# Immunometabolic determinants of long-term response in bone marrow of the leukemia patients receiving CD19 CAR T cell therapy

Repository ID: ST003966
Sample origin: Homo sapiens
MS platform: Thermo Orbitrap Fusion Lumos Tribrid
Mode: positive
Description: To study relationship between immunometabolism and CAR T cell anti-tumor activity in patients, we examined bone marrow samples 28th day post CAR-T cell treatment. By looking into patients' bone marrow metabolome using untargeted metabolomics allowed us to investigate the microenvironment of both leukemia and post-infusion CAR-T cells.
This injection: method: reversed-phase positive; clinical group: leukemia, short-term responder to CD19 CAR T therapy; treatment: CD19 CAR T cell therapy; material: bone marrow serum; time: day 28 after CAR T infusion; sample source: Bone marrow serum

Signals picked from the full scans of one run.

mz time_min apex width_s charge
934.554 7.46 1.8e6 3 -
178.286 7.46 1.6e6 3 -
882.745 7.46 1.5e6 4 -
794.022 7.46 1.3e6 3 -
992.274 7.46 1.1e6 3 -
1221.177 7.46 1.1e6 5 -
934.082 7.47 5.2e6 2 -
836.126 7.47 4.7e6 3 -
756.449 7.47 4.5e6 3 -
992.462 7.47 3.8e6 5 -
934.022 7.47 3.5e6 4 -
1058.422 7.47 3.0e6 3 -
992.335 7.47 2.7e6 3 2
835.758 7.47 1.5e6 3 -
1134.453 7.47 1.3e6 3 -
934.613 7.47 1.0e6 3 -
836.285 7.48 1.3e6 4 -
125.986 7.49 1.1e6 6 -
532.369 7.50 9.8e5 3 -
139.988 7.50 7.3e5 7 -
805.061 7.52 5.1e6 3 -
804.810 7.52 4.9e6 3 2
919.925 7.52 4.6e6 3 -
663.759 7.52 4.6e6 3 2
919.638 7.52 3.9e6 3 -
603.782 7.52 3.9e6 5 -
804.685 7.52 2.7e6 5 2
920.210 7.52 2.5e6 3 -
715.610 7.52 2.3e6 5 -
603.873 7.52 2.0e6 3 -
603.965 7.52 1.9e6 3 -
603.509 7.52 1.7e6 3 -
849.829 7.52 1.7e6 4 2
663.658 7.52 1.6e6 3 -
849.954 7.52 1.6e6 3 -
715.498 7.52 1.5e6 3 -
971.376 7.52 1.5e6 2 -
1105.927 7.53 5.5e6 4 -
830.324 7.53 4.9e6 3 -
829.323 7.53 4.2e6 5 -
